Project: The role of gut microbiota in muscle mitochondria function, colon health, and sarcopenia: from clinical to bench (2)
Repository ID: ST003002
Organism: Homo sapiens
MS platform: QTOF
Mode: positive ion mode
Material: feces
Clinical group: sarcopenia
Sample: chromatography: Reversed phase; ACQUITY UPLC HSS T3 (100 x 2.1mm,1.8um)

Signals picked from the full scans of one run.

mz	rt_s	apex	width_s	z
198.059	189	5.2e2	2	-
136.923	189	3.6e2	8	-
215.175	189	6.8e2	2	-
269.137	189	6.1e2	22	-
107.086	189	3.5e2	18	-
135.081	189	2.8e2	4	-
209.117	190	1.0e3	13	-
317.175	190	6.4e2	2	-
299.163	190	6.1e2	2	-
338.105	190	4.8e2	3	-
74.932	190	2.9e2	4	-
399.126	190	1.7e3	2	-
244.096	190	6.3e2	3	-
461.148	190	5.3e2	3	-
79.055	190	5.0e2	11	-
541.239	190	4.7e2	2	-
81.034	190	4.1e2	12	-
569.331	190	3.6e2	3	-
295.153	190	2.6e2	4	-
328.190	191	1.2e3	3	-
253.143	191	4.5e2	22	-
158.096	191	3.8e2	2	-
266.175	191	1.0e3	3	-
252.123	191	6.4e2	2	-
157.974	191	3.1e2	5	-
83.050	191	3.1e2	5	-
199.087	192	1.5e3	3	1
211.133	192	6.8e2	18	-
259.082	192	5.9e2	3	-
97.065	192	4.5e2	19	-
283.114	192	3.6e2	6	-
608.348	192	2.5e2	3	-
285.130	192	2.4e2	2	-
249.111	192	6.4e2	17	-
292.165	192	5.4e2	2	-
613.302	192	3.7e2	4	-
149.096	192	3.5e2	8	-
352.175	192	3.4e2	2	-
232.003	192	3.2e2	8	-
131.930	192	3.0e2	4	-
125.097	192	2.7e2	3	-
408.062	193	1.5e3	2	-
523.249	193	1.3e3	3	1
340.259	193	8.4e2	4	-
130.159	193	3.6e2	4	-
467.188	194	3.9e2	2	-
444.243	194	3.5e2	2	-
362.241	194	3.4e2	3	-
89.060	194	4.7e2	4	-
238.071	194	4.1e2	2	-
262.981	194	3.5e2	11	-
236.092	194	3.4e2	2	-
133.086	195	6.1e2	2	-
146.060	195	4.5e2	3	-
496.274	195	4.3e2	3	-
449.198	195	4.0e2	2	-
172.977	195	5.4e2	32	-
262.129	196	5.7e2	2	-
359.228	196	5.3e2	3	-
241.143	196	3.5e2	2	-
274.145	196	4.4e2	3	-
245.096	197	1.8e3	2	-
227.086	197	6.1e2	2	-
267.079	197	5.9e2	2	-
237.110	197	5.6e2	13	-
251.127	197	4.8e2	16	-
373.243	197	4.7e2	2	-
97.065	197	3.5e2	2	-
239.127	197	3.1e2	2	-
276.134	197	1.5e3	3	-
185.052	197	1.2e3	3	-
287.146	197	8.7e2	2	-
303.118	197	7.2e2	2	-
431.220	197	4.6e2	2	-
137.060	197	4.1e2	2	-
338.968	197	3.3e2	7	-
346.232	197	3.3e2	5	-
271.117	198	3.9e2	2	-
157.974	198	3.1e2	3	-
293.099	198	1.2e3	3	-
71.953	198	3.1e2	10	-
273.136	199	4.4e2	3	-
302.207	199	4.3e2	3	-
516.300	200	6.4e2	3	-
521.254	200	5.6e2	2	-
104.993	201	4.3e2	14	-
120.081	201	7.2e2	3	-
359.228	201	5.3e2	3	-
253.036	201	3.4e2	2	-
232.003	201	2.6e2	3	-
442.269	202	9.9e2	4	-
393.151	202	5.1e2	2	-
169.076	202	4.1e2	6	-
170.118	202	3.3e2	2	-
301.152	202	2.7e2	2	-
347.123	202	1.0e3	3	-
297.064	202	4.8e2	5	-
332.215	203	4.6e2	5	-
98.962	203	3.3e2	4	-
495.240	203	1.7e3	3	1
408.062	203	1.0e3	3	-
511.213	203	3.1e2	2	-
141.102	204	1.2e3	3	-
316.223	204	6.5e2	3	-
374.228	205	4.8e2	7	-
386.238	205	4.8e2	2	-
213.043	205	3.8e2	2	-
358.243	205	3.7e2	2	-
115.075	205	3.6e2	2	-
391.193	205	3.5e2	2	-
302.208	205	3.6e2	2	-
253.144	205	3.6e2	7	-
97.065	205	3.4e2	5	-
514.323	205	3.0e2	2	-
53.020	206	2.9e2	7	-
368.090	207	1.7e3	4	-
390.072	207	6.8e2	3	-
493.280	207	6.0e2	3	-
440.254	207	3.0e2	2	-
232.154	207	1.3e3	3	-
254.136	207	1.2e3	3	-
214.144	207	6.5e2	3	-
126.091	207	4.3e2	4	-
269.137	207	3.9e2	4	-
560.327	208	1.1e3	3	-
156.102	208	4.1e2	3	-
195.102	208	3.6e2	3	-
71.953	208	3.4e2	4	-
153.091	208	2.9e2	4	-
565.281	208	7.1e2	3	-
503.278	208	6.2e2	2	-
181.122	208	3.1e2	2	-
130.159	208	3.1e2	19	-
69.994	208	3.0e2	5	-
309.131	208	2.9e2	4	-
991.519	209	1.7e3	2	1
195.117	209	1.6e3	3	-
449.252	209	1.2e3	3	-
221.133	209	1.2e3	2	-
213.128	209	9.3e2	3	-
169.101	209	8.8e2	2	-
239.143	209	7.9e2	3	-
241.098	209	6.9e2	2	-
263.142	209	5.5e2	2	-
109.065	209	4.4e2	5	-
79.055	209	3.5e2	5	-
127.075	209	3.4e2	6	-
124.076	209	3.0e2	3	-
283.117	209	4.3e2	5	-
479.260	210	4.2e2	2	-
501.261	210	3.8e2	6	-
131.950	210	3.4e2	11	-
323.151	210	5.0e2	5	-
352.212	211	4.8e2	8	-
534.310	211	1.7e3	3	-
539.266	211	1.2e3	3	-
345.255	211	2.9e2	3	-
245.186	212	1.1e3	7	-
195.102	212	3.5e2	7	-
502.286	212	4.4e2	3	-
336.216	213	6.7e2	5	-
609.265	213	1.1e3	2	-
163.035	213	8.6e2	3	-
385.081	213	7.8e2	3	-
243.087	213	6.9e2	3	-
388.056	213	4.7e2	2	-
631.246	214	1.4e3	2	-
209.117	214	9.4e2	25	-
326.217	214	8.6e2	2	-
361.115	214	5.9e2	3	-
124.076	214	1.2e3	3	-
249.110	214	9.5e2	6	-
231.122	214	6.4e2	3	-
275.130	214	4.9e2	2	-
153.092	214	4.8e2	3	-
494.309	214	3.6e2	2	-
141.054	214	3.5e2	3	-
604.353	215	1.5e3	3	-
227.127	215	1.2e3	7	-
253.147	215	1.1e3	3	-
609.308	215	9.6e2	2	-
344.254	215	7.5e2	8	-
253.105	215	5.5e2	5	-
191.108	215	4.3e2	5	-
402.269	215	3.8e2	2	-
530.103	215	3.8e2	3	-
265.110	215	1.4e3	34	-
167.106	215	1.0e3	39	-
144.048	215	4.0e2	24	-
225.111	216	8.1e2	14	-
207.100	216	6.8e2	40	-
474.102	216	6.4e2	2	-
282.170	216	5.0e2	3	-
440.263	216	4.7e2	4	-
318.091	216	9.6e2	3	-
560.113	216	8.3e2	3	-
214.108	216	8.3e2	2	-
109.065	216	5.4e2	44	-
353.169	216	4.5e2	5	-
85.065	216	3.0e2	3	-
453.343	217	9.6e2	3	-
344.207	217	4.9e2	7	-
332.217	217	4.6e2	3	-
354.198	217	4.5e2	2	-
271.079	217	5.4e2	3	-
475.324	217	5.2e2	2	-
365.134	217	5.0e2	3	-
578.337	218	9.7e2	2	-
547.331	218	6.7e2	2	-
262.981	218	4.1e2	26	-
177.040	218	3.6e2	2	-
157.974	218	3.2e2	6	-
583.293	218	7.2e2	2	-
71.953	218	3.3e2	7	-
87.044	219	6.7e2	39	-
241.105	219	5.6e2	13	-
176.070	219	1.0e3	4	-
600.369	219	5.9e2	3	-
165.090	219	5.6e2	23	-
309.180	219	5.0e2	2	-
156.102	220	9.4e2	4	-
223.045	220	5.2e2	3	-
622.351	220	5.2e2	2	-
283.115	220	4.8e2	15	-
210.113	220	4.6e2	4	-
255.120	220	2.9e2	11	-
170.117	220	1.6e3	3	-
164.071	220	1.2e3	3	-
433.236	220	9.8e2	3	-
188.128	220	9.6e2	2	-
361.111	220	7.1e2	3	-
138.092	220	5.8e2	5	-
136.076	220	4.6e2	2	-
124.076	220	3.7e2	2	-
214.108	221	7.4e2	2	-
155.070	221	4.6e2	8	-
356.185	221	4.0e2	4	-
81.033	221	3.2e2	4	-
389.164	221	2.9e2	2	-
348.145	221	2.9e2	2	-
648.378	221	1.7e3	3	1
653.334	221	9.0e2	3	-
251.127	221	5.0e2	23	-
127.075	221	5.0e2	43	-
125.059	221	3.4e2	7	-
412.143	222	1.2e3	3	-
211.133	222	5.9e2	33	-
348.227	222	3.5e2	2	-
228.125	222	3.1e2	7	-
193.122	222	3.0e2	8	-
289.129	222	1.8e3	3	-
223.132	222	9.7e2	44	-
186.112	222	6.1e2	2	-
318.181	222	5.2e2	6	-
205.122	222	3.8e2	33	-
181.123	223	1.4e3	8	-
428.217	223	7.5e2	4	-
352.110	223	6.3e2	3	-
195.102	223	3.8e2	7	-
85.065	223	3.7e2	8	-
259.939	223	3.1e2	7	-
279.159	223	2.7e2	3	-
539.282	224	4.9e2	2	-
111.044	224	3.1e2	8	-
293.100	224	5.8e2	7	-
368.090	225	9.0e2	3	-
622.363	225	5.4e2	2	-
104.993	225	5.3e2	30	-
627.317	225	3.9e2	2	-
395.226	225	3.6e2	2	-
157.974	225	3.3e2	3	-
335.184	225	3.3e2	2	-
317.175	225	1.0e3	3	-
353.170	225	6.9e2	4	-
163.112	225	2.4e2	3	-
521.214	226	9.9e2	2	1
457.235	226	5.2e2	3	-
470.261	226	4.4e2	2	-
374.254	226	3.9e2	7	-
153.091	226	3.5e2	9	-
529.333	226	3.1e2	2	-
177.948	226	3.0e2	14	-
285.131	226	2.6e2	2	-
462.177	227	1.4e3	3	1
479.203	227	1.1e3	3	-
697.359	227	7.4e2	2	-
269.138	227	5.6e2	14	-
95.049	227	5.6e2	35	-
123.081	227	4.4e2	45	-
279.164	227	4.1e2	4	-
109.101	227	4.0e2	7	-
351.191	227	3.7e2	2	-
309.131	227	3.5e2	8	-
71.050	227	3.3e2	2	-
251.175	227	1.4e3	3	-
225.148	227	6.5e2	34	-
172.134	227	3.7e2	12	-
194.116	227	3.4e2	3	-
97.065	227	3.0e2	8	-
81.033	228	3.6e2	17	-
310.143	228	3.3e2	2	-
279.091	228	9.9e2	3	-
284.221	228	5.9e2	5	-
318.205	229	8.9e2	3	-
673.338	229	1.1e3	3	-
340.179	229	6.8e2	3	-
329.186	229	5.2e2	2	-
337.701	230	6.4e2	2	-
358.269	230	4.9e2	5	-
378.238	230	3.4e2	5	-
392.088	231	5.6e2	2	-
163.038	231	4.3e2	2	-
159.992	231	3.3e2	7	-
125.097	231	3.1e2	8	-
323.146	231	2.4e2	4	-
370.106	231	1.1e3	3	-
451.268	231	8.4e2	2	-
428.217	231	8.0e2	4	-
256.964	232	1.4e3	47	-
352.211	232	8.9e2	3	-
109.101	232	4.5e2	8	-
338.967	232	4.0e2	20	-
169.122	232	2.9e2	5	-
736.430	232	1.7e3	2	1
741.386	232	6.6e2	3	-
181.105	233	9.0e2	3	-
529.292	233	8.5e2	4	-
182.111	233	6.5e2	3	-
350.232	233	5.9e2	7	-
268.137	233	4.9e2	2	-
430.331	233	4.4e2	5	-
527.277	233	9.0e2	4	-
307.099	233	5.1e2	2	-
639.280	233	3.0e2	3	-
235.108	234	1.3e3	3	-
257.090	234	8.5e2	3	-
347.076	234	3.3e2	3	-
359.714	235	1.0e3	3	-
357.236	235	9.6e2	3	-
221.116	235	8.5e2	32	-
351.199	235	5.7e2	2	-
717.364	235	5.3e2	2	-
93.070	235	5.0e2	25	-
125.096	235	4.8e2	8	-
85.065	235	4.1e2	23	-
430.233	235	3.4e2	3	-
107.049	235	3.1e2	12	-
157.049	235	1.7e3	2	-
560.112	235	7.5e2	4	-
99.044	235	7.2e2	39	-
362.191	235	6.8e2	2	-
113.060	235	6.3e2	48	-
329.147	235	5.5e2	3	-
381.199	235	5.2e2	2	-
79.055	235	5.1e2	44	-
507.255	235	3.9e2	3	-
255.120	235	3.8e2	5	-
97.065	235	3.8e2	4	-
151.075	235	3.6e2	21	-
137.097	235	3.1e2	11	-
153.091	235	3.1e2	7	-
207.138	235	2.9e2	3	-
339.189	236	1.3e3	2	-
183.101	236	1.1e3	20	-
211.034	236	7.7e2	4	-
253.104	236	5.1e2	5	-
95.085	236	4.9e2	46	-
309.131	236	4.3e2	7	-
228.124	236	3.9e2	10	-
287.020	236	3.7e2	4	-
283.115	236	2.9e2	2	-
239.126	236	1.5e3	7	-
317.125	236	1.2e3	3	-
237.110	236	1.2e3	5	-
197.117	236	1.0e3	13	-
223.094	236	8.7e2	4	-
339.106	236	8.3e2	2	-
279.121	236	8.2e2	25	-
81.070	236	7.6e2	38	-
263.127	236	7.2e2	5	-
267.120	236	6.8e2	26	-
293.136	236	6.7e2	26	-
155.107	236	5.8e2	23	-
185.052	236	5.1e2	14	-
283.153	236	4.7e2	39	-
368.206	236	4.5e2	3	-
183.138	236	4.3e2	26	-
113.096	236	4.2e2	6	-
321.168	236	3.9e2	35	-
285.131	236	3.9e2	2	-
151.112	236	3.8e2	23	-
323.147	236	3.5e2	2	-
194.116	236	3.4e2	3	-
363.177	236	3.3e2	3	-
325.175	237	1.5e3	2	-
347.157	237	1.5e3	2	-
281.136	237	1.1e3	5	-
265.038	237	1.0e3	4	-
246.044	237	8.2e2	4	-
401.725	237	7.5e2	3	-
